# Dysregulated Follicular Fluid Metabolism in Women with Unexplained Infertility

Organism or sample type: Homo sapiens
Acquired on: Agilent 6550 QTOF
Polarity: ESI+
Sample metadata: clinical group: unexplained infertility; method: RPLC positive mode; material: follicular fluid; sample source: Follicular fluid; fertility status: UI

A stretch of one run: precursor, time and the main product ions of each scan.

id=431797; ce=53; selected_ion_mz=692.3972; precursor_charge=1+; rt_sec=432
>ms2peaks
537.1460 | 0.088
420.1500 | 0.427
397.2003 | 0.322
395.2108 | 0.118
368.7072 | 0.113
342.9530 | 0.181
324.8460 | 0.071
285.1750 | 0.218
285.0858 | 0.096
261.0753 | 0.181
257.0172 | 0.064
250.1351 | 0.079
250.1141 | 0.368
248.1619 | 0.136
216.1169 | 0.927
215.1255 | 0.372
190.9616 | 0.111
174.0843 | 0.190
173.0588 | 0.286
159.0375 | 0.450
157.0392 | 0.073
155.0698 | 0.256
133.0838 | 0.056
125.0567 | 0.998
111.0405 | 1.000
103.0742 | 0.079
102.0898 | 0.681

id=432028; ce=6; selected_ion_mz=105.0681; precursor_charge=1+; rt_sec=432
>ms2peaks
105.0676 | 1.000
103.0530 | 0.071

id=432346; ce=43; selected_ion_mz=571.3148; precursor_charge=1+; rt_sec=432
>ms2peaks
569.3100 | 0.065
372.2365 | 0.040
371.2370 | 0.049
371.2110 | 0.183
331.1797 | 0.066
325.2134 | 0.069
324.2153 | 0.207
323.1535 | 0.069
286.1346 | 0.105
284.1797 | 0.045
228.1191 | 0.132
203.1057 | 0.081
202.1044 | 0.874
201.0502 | 0.074
182.9478 | 0.045
156.9286 | 0.061
146.0265 | 0.074
145.0459 | 0.484
143.0443 | 0.066
132.0642 | 0.052
128.1078 | 0.048
123.1145 | 1.000
110.0962 | 0.041
105.0633 | 0.049
101.0196 | 0.043

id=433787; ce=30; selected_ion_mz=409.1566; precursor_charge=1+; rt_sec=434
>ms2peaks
409.1618 | 1.000
349.2303 | 0.510
325.2102 | 0.282
313.1102 | 0.393
261.0415 | 0.383
224.1606 | 0.338
217.0482 | 0.365
189.0366 | 0.306
178.0723 | 0.426
158.1061 | 0.307
156.1371 | 0.306
147.0435 | 0.531
144.0973 | 0.356
142.1160 | 0.526
138.1270 | 0.289
133.0600 | 0.356
129.0667 | 0.500
124.0442 | 0.522
121.1012 | 0.345
120.0528 | 0.326
119.0820 | 0.341
114.0514 | 0.357
109.1001 | 0.423
107.0831 | 0.288
103.0169 | 0.578
102.0900 | 0.438
101.0406 | 0.321
100.0735 | 0.562

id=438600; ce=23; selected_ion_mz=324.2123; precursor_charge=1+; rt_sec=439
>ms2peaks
253.1292 | 0.083
250.0856 | 0.050
242.1008 | 0.048
163.1458 | 0.047
150.0231 | 0.041
149.0208 | 1.000

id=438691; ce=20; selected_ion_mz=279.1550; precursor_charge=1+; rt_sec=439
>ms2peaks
149.0208 | 1.000

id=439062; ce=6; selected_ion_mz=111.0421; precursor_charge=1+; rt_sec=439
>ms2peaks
111.0771 | 0.071
111.0421 | 1.000

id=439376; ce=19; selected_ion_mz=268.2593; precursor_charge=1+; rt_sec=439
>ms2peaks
268.2583 | 0.431
252.1447 | 0.075
227.2539 | 0.211
227.2263 | 0.048
226.2479 | 1.000
213.1373 | 0.070
212.1960 | 0.087
209.1236 | 0.092
189.0405 | 0.043
170.1872 | 0.200
170.1482 | 0.095
155.0902 | 0.048
150.9422 | 0.080
142.1567 | 0.074
134.0983 | 0.053
128.1398 | 0.061
128.1024 | 0.068
126.0872 | 0.061
121.0976 | 0.126
120.0564 | 0.082
119.0478 | 0.804
114.1254 | 0.069
111.1131 | 0.147
109.0989 | 0.059
108.0404 | 0.054

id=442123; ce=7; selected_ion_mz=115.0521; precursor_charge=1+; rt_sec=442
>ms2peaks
115.0523 | 1.000
114.0886 | 0.066
113.9597 | 0.006

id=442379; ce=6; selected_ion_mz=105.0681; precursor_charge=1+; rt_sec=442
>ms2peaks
105.0677 | 1.000
103.0537 | 0.166

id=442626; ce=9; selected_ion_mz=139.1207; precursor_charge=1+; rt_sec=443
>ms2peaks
139.1194 | 1.000
123.0360 | 0.024
122.0197 | 0.026
121.0979 | 0.020
121.0265 | 0.205
115.0513 | 0.128

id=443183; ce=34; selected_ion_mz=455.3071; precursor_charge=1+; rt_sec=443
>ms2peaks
455.3093 | 0.272
453.3360 | 0.081
453.2063 | 0.099
415.9713 | 0.085
391.1851 | 0.089
371.1630 | 0.088
354.2178 | 0.121
314.1938 | 0.073
311.0425 | 0.081
296.1460 | 0.096
281.1686 | 0.179
267.0859 | 0.084
238.1535 | 0.105
195.1326 | 0.299
179.0642 | 0.088
173.1256 | 0.075
159.1192 | 0.126
156.1332 | 0.081
149.1298 | 0.126
147.1112 | 0.079
142.1202 | 1.000
124.1086 | 0.105
124.0739 | 0.080
122.1032 | 0.075
121.0967 | 0.068
119.0826 | 0.121
103.0186 | 0.168
100.0736 | 0.367

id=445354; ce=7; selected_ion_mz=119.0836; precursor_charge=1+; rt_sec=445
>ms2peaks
119.0832 | 1.000
117.0679 | 0.044
115.0502 | 0.029
104.0578 | 0.046
103.0530 | 0.021

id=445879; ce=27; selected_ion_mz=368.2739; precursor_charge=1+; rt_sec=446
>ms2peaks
368.2694 | 0.251
349.2769 | 0.122
315.2267 | 0.129
313.1157 | 0.236
289.0774 | 0.139
267.1674 | 0.257
265.0805 | 0.170
264.1965 | 0.164
257.0530 | 0.469
253.1349 | 0.173
233.1494 | 0.187
227.0435 | 0.306
223.1032 | 0.122
175.1440 | 0.184
175.0230 | 0.185
161.1286 | 0.187
155.0857 | 0.199
151.1451 | 0.248
147.1154 | 0.378
144.0996 | 1.000
137.0583 | 0.114
135.0759 | 0.182
133.0967 | 0.406
123.1143 | 0.395
123.0786 | 0.172
121.0584 | 0.136
109.0988 | 0.333
101.0551 | 0.335

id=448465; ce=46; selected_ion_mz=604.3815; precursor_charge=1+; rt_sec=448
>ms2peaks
546.2240 | 0.155
497.3056 | 0.238
495.7225 | 0.288
492.2469 | 0.156
488.2527 | 0.134
475.2277 | 0.324
406.2958 | 0.302
352.9879 | 0.315
273.9653 | 0.662
249.0080 | 0.368
245.1241 | 0.462
243.1507 | 0.141
219.1002 | 0.251
210.1163 | 0.242
207.0593 | 0.226
198.0977 | 0.171
186.0748 | 0.149
135.0759 | 0.140
133.0845 | 0.658
131.0710 | 0.288
129.0872 | 0.256
127.1059 | 0.335
124.0812 | 0.205
123.1095 | 0.686
121.0617 | 0.645
117.0875 | 1.000
104.1056 | 0.240
103.0732 | 0.362

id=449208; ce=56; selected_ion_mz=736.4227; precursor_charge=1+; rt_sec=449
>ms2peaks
647.2619 | 0.359
613.0959 | 0.163
552.3053 | 0.109
456.3033 | 1.000
455.3069 | 0.490
438.2077 | 0.208
435.9797 | 0.169
422.2440 | 0.198
408.2321 | 0.194
400.6923 | 0.335
382.8818 | 0.263
375.9953 | 0.264
373.0986 | 0.501
363.1548 | 0.476
349.1620 | 0.216
347.1868 | 0.134
222.8753 | 0.222
210.1220 | 0.638
204.9738 | 0.333
202.0978 | 0.272
197.1111 | 0.166
176.1582 | 0.171
145.0821 | 0.141
142.9347 | 0.230
137.0563 | 0.185
131.0671 | 0.381
110.9886 | 0.263
103.0353 | 0.349

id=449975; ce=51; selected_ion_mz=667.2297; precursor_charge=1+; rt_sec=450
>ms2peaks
599.2234 | 0.067
481.2169 | 0.060
448.1892 | 0.108
439.2402 | 0.049
397.2069 | 0.145
376.2130 | 0.065
365.1795 | 0.126
353.1244 | 0.051
348.1527 | 0.083
336.1537 | 0.170
334.1367 | 0.053
332.2606 | 0.061
320.1243 | 0.066
236.1217 | 0.117
222.8743 | 0.068
195.0610 | 1.000
188.1049 | 0.101
176.1040 | 0.135
174.0892 | 0.583
161.0784 | 0.151
152.0434 | 0.096
143.0680 | 0.053
129.0846 | 0.049
113.0574 | 0.049
112.0813 | 0.086
107.0726 | 0.074
103.0742 | 0.051
102.0900 | 0.060

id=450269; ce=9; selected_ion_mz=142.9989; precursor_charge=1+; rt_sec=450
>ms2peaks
142.9971 | 0.725
141.0665 | 0.858
130.0799 | 0.242
129.0648 | 0.114
128.0612 | 1.000
127.0509 | 0.398
126.0950 | 0.147
123.0604 | 0.131
117.0674 | 0.391
116.0060 | 0.126
115.0513 | 0.865
105.0657 | 0.330
103.0525 | 0.388
101.0587 | 0.463

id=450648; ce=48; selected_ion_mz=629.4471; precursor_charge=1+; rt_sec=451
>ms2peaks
627.3642 | 0.059
378.7827 | 0.041
316.2292 | 0.047
315.2254 | 0.388
297.2149 | 0.127
279.2080 | 0.087
255.1974 | 0.057
229.1522 | 0.102
215.1763 | 0.068
193.0268 | 0.047
191.1376 | 0.071
187.0578 | 0.040
173.0564 | 0.059
163.1059 | 0.064
157.0972 | 0.062
147.1135 | 0.081
145.1011 | 0.089
135.1135 | 0.069
127.0903 | 0.071
123.1139 | 0.111
123.0780 | 0.051
109.0627 | 1.000
104.1021 | 0.058

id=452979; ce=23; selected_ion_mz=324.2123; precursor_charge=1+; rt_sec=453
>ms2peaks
291.1092 | 0.066
267.0914 | 0.047
253.1294 | 0.100
251.1164 | 0.044
247.0720 | 0.046
217.1200 | 0.054
195.0742 | 0.052
179.0787 | 0.108
150.1342 | 0.082
149.0201 | 1.000
143.0342 | 0.055
120.0528 | 0.042
107.0831 | 0.043

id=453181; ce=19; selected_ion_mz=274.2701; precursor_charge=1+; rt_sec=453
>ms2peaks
274.2696 | 1.000
261.0369 | 0.011
257.2627 | 0.019
257.2131 | 0.012
256.2599 | 0.088
255.1895 | 0.020
255.1703 | 0.015
233.1813 | 0.010
230.0689 | 0.021
227.1319 | 0.011
215.1776 | 0.019
215.0774 | 0.011
212.1861 | 0.012
203.1699 | 0.015
203.1368 | 0.015
202.0568 | 0.012
201.0532 | 0.028
187.1452 | 0.011
180.0532 | 0.012
172.0455 | 0.011
162.1293 | 0.016
149.0946 | 0.014
135.0395 | 0.011
116.0679 | 0.013
107.0832 | 0.010
107.0476 | 0.013
106.0841 | 0.200
102.0888 | 0.028

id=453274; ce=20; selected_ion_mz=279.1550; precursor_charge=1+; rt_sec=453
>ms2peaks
150.0243 | 0.041
149.0208 | 1.000
121.0256 | 0.050

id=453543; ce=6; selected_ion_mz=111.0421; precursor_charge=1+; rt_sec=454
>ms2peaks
111.0785 | 0.079
111.0421 | 1.000
110.0585 | 0.015

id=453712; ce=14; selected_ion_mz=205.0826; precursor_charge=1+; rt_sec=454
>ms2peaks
149.0211 | 1.000

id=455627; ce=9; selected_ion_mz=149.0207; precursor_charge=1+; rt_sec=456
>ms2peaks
149.0203 | 1.000
134.0739 | 0.013
121.0255 | 0.313
115.0575 | 0.015

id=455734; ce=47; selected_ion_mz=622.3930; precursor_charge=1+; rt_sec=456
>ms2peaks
356.1848 | 0.050
324.2123 | 0.105
318.1084 | 0.052
265.1031 | 0.076
214.1642 | 0.047
207.0732 | 0.047
162.0633 | 0.150
142.9349 | 0.167
133.0838 | 0.275
123.1226 | 0.050
109.0671 | 0.043
103.0737 | 1.000
102.0869 | 0.040

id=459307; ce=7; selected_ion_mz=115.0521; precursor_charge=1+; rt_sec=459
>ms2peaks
115.0517 | 1.000
115.0240 | 0.031
114.0881 | 0.012

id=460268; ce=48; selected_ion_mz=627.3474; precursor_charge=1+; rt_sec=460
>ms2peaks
627.3484 | 1.000
544.1342 | 0.033
519.1226 | 0.027
510.2400 | 0.047
494.2784 | 0.024
487.2760 | 0.089
434.1350 | 0.019
395.1960 | 0.038
355.1860 | 0.016
324.1747 | 0.038
315.1586 | 0.035
312.2903 | 0.029
297.1477 | 0.029
284.8446 | 0.020
254.1332 | 0.023
195.0603 | 0.111
194.8623 | 0.022
192.9495 | 0.024
190.8461 | 0.049
176.1068 | 0.027
174.0889 | 0.016
168.0581 | 0.018
143.0798 | 0.039
136.9165 | 0.037
125.0568 | 0.023
122.0991 | 0.023
118.1183 | 0.032
107.0233 | 0.057

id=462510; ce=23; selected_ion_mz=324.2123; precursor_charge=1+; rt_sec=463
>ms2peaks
278.1841 | 0.050
263.1844 | 0.069
253.1291 | 0.096
253.0959 | 0.045
235.1158 | 0.049
235.0944 | 0.041
209.1233 | 0.053
208.2023 | 0.056
184.8795 | 0.075
183.1129 | 0.050
180.0858 | 0.073
152.0303 | 0.055
150.0232 | 0.073
149.0199 | 1.000
133.0961 | 0.118
131.0865 | 0.044
128.0591 | 0.058
110.0586 | 0.044
109.1035 | 0.045

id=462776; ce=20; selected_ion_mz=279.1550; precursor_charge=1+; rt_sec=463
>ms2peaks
149.0207 | 1.000
